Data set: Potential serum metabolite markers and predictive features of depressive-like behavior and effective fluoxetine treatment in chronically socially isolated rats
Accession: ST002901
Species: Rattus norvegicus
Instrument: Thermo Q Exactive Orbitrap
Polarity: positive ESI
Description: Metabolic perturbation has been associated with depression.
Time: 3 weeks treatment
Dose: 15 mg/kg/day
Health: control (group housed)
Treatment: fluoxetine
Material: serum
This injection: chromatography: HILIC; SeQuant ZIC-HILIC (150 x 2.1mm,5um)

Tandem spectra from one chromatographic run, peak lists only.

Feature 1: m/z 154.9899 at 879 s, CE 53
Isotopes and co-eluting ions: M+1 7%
strong (>30%): 109.748 70.909 80.407

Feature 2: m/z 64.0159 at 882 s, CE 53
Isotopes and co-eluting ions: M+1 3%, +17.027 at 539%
strong (>30%): 61.674

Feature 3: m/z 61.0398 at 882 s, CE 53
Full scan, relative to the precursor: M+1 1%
strong (>30%): 61.040
weak (<5%): 56.047 54.528 53.697

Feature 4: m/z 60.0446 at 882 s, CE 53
strong (>30%): 60.056
medium (5-30%): 60.081 60.045

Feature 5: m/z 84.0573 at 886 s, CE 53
strong (>30%): 56.050
medium (5-30%): 75.372 52.574 52.880

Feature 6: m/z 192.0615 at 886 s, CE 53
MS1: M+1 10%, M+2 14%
strong (>30%): 128.020 105.004 86.993 100.025 146.030
medium (5-30%): 118.035 68.982 123.014 151.035 110.009 82.014 123.041
weak (<5%): 102.076 110.134 155.955

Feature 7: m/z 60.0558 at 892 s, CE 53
strong (>30%): 60.056
medium (5-30%): 60.081 60.045

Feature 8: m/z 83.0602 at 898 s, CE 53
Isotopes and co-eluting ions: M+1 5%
strong (>30%): 83.061 74.097

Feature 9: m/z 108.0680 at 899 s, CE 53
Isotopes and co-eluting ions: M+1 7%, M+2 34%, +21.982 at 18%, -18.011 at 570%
strong (>30%): 73.537 66.350

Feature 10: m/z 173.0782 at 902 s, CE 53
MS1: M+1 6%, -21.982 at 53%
strong (>30%): 86.097 173.078 156.829 147.935
medium (5-30%): 66.942

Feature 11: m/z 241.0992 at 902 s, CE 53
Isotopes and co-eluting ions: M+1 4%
strong (>30%): 127.013 128.016 241.102
medium (5-30%): 217.907 61.953

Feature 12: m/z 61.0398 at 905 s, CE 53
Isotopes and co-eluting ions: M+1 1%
strong (>30%): 61.040
weak (<5%): 50.436

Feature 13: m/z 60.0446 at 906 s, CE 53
strong (>30%): 60.056
medium (5-30%): 60.081 60.045

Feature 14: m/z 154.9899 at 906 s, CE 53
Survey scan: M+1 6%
strong (>30%): 143.350 91.947 115.763 91.415 131.649 90.825 86.694 71.588 106.290 96.501

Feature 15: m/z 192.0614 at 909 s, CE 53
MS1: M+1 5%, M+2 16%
strong (>30%): 128.020 105.004 86.993 100.025 146.030
medium (5-30%): 118.035 123.014 68.982 151.036 82.014 110.009 123.040
weak (<5%): 169.047 141.051 58.998 109.084 75.919 54.896

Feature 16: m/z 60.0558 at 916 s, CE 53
strong (>30%): 60.056
medium (5-30%): 60.081 60.045

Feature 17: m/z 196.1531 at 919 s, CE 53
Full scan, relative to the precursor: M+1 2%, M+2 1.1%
strong (>30%): 90.095 72.937
medium (5-30%): 196.153 60.057 137.104 149.132 72.071 113.964 90.948 131.975
weak (<5%): 92.110 110.072 51.074

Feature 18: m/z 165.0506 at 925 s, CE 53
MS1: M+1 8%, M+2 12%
strong (>30%): 119.019 101.025 142.035 115.978 133.095

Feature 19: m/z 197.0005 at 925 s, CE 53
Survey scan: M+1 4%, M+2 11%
strong (>30%): 72.937 107.144 165.148 79.043

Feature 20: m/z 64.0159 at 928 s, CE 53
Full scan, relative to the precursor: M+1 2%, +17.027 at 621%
strong (>30%): 64.019 52.964

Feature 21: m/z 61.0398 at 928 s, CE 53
strong (>30%): 61.040
weak (<5%): 61.085

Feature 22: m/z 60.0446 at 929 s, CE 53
strong (>30%): 60.056
medium (5-30%): 60.081 60.045

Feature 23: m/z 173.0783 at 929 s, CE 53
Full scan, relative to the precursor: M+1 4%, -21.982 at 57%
strong (>30%): 86.097 173.079
medium (5-30%): 168.523 127.517 55.379 56.600 53.206

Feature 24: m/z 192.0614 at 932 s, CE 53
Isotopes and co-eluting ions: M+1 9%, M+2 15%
strong (>30%): 128.020 105.004 86.993 100.025
medium (5-30%): 146.030 118.035 68.983 123.014 151.036 110.009 82.014 123.041
weak (<5%): 182.850 90.886 54.981

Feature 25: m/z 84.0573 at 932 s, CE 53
strong (>30%): 56.050
medium (5-30%): 53.003

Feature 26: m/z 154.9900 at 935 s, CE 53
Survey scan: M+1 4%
strong (>30%): 79.141 72.937 69.103 50.830 50.078

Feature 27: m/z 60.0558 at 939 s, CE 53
strong (>30%): 60.056
medium (5-30%): 60.081 60.045

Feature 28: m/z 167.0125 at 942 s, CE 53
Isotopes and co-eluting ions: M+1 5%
strong (>30%): 105.551 140.449 105.610 74.909 153.740 80.331 59.855 65.341 79.709

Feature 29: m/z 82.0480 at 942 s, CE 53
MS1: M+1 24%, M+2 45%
strong (>30%): 65.450

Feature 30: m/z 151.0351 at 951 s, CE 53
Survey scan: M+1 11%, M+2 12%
strong (>30%): 128.467 101.747 122.548 90.025 111.159 82.219 71.005 80.670 68.482

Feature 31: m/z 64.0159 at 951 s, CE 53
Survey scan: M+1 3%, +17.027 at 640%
strong (>30%): 64.018 53.423 59.254 54.390

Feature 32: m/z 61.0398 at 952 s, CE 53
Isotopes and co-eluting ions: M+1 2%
strong (>30%): 61.040
weak (<5%): 56.892

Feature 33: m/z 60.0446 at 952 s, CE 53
strong (>30%): 60.056
medium (5-30%): 60.081 60.045

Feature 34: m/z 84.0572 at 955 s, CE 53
strong (>30%): 56.050
medium (5-30%): 69.058 62.883

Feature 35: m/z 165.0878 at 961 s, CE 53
strong (>30%): 118.080 89.068 100.056
medium (5-30%): 60.057 88.060 87.053 165.088 102.071
weak (<5%): 73.060 59.049 91.952 89.041

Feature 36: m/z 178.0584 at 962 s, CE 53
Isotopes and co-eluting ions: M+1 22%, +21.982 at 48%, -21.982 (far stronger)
strong (>30%): 178.059 91.055 123.944 51.929
medium (5-30%): 115.148

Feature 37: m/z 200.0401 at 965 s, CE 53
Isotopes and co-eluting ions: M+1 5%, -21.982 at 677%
strong (>30%): 200.042 157.554 80.579 112.225 94.464 53.951 54.250

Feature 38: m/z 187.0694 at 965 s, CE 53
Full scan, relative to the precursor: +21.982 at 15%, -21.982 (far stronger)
strong (>30%): 91.949 122.212 126.322 147.812 134.037 52.797 82.599 96.803

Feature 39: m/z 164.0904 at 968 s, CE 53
strong (>30%): 117.076 118.079 89.068 117.083 60.057 88.065 99.053
medium (5-30%): 100.056 88.060 88.071 59.054 87.052 99.059 87.057 87.063 86.049 101.068 102.072 72.057
weak (<5%): 123.086 73.060 123.056 59.060 100.025 58.042 101.074 57.004 118.036

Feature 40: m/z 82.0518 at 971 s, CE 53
strong (>30%): 82.053 54.034
medium (5-30%): 82.049 60.043

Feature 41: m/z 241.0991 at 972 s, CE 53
strong (>30%): 128.016 127.013 200.041
medium (5-30%): 129.066 136.854 91.949 166.032 125.115

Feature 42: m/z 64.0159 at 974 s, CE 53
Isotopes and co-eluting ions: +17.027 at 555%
strong (>30%): 57.541 60.170 54.140

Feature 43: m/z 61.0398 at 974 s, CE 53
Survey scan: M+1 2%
strong (>30%): 61.040
weak (<5%): 56.965 59.479

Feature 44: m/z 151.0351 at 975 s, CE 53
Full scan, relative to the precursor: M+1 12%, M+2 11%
strong (>30%): 83.061 110.072 56.050 50.974

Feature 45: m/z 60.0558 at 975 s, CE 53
strong (>30%): 60.056
medium (5-30%): 60.081 60.045

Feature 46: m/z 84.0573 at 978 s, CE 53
strong (>30%): 56.050
medium (5-30%): 61.925

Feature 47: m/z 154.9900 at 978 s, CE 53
strong (>30%): 110.072 83.061 93.045 119.040 56.050 50.995

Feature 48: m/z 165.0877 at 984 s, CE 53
strong (>30%): 118.080 89.068
medium (5-30%): 100.056 60.057 88.060 165.089 87.053 102.072 73.060
weak (<5%): 116.057 130.966

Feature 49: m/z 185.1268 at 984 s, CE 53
strong (>30%): 75.076
medium (5-30%): 64.051 185.128 122.085
weak (<5%): 138.106 167.104 77.092

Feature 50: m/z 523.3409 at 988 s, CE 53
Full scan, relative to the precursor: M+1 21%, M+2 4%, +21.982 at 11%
strong (>30%): 70.065
medium (5-30%): 175.119 349.229 60.056 227.177 495.024

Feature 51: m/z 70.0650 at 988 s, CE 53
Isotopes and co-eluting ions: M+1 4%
strong (>30%): 70.065
weak (<5%): 68.050
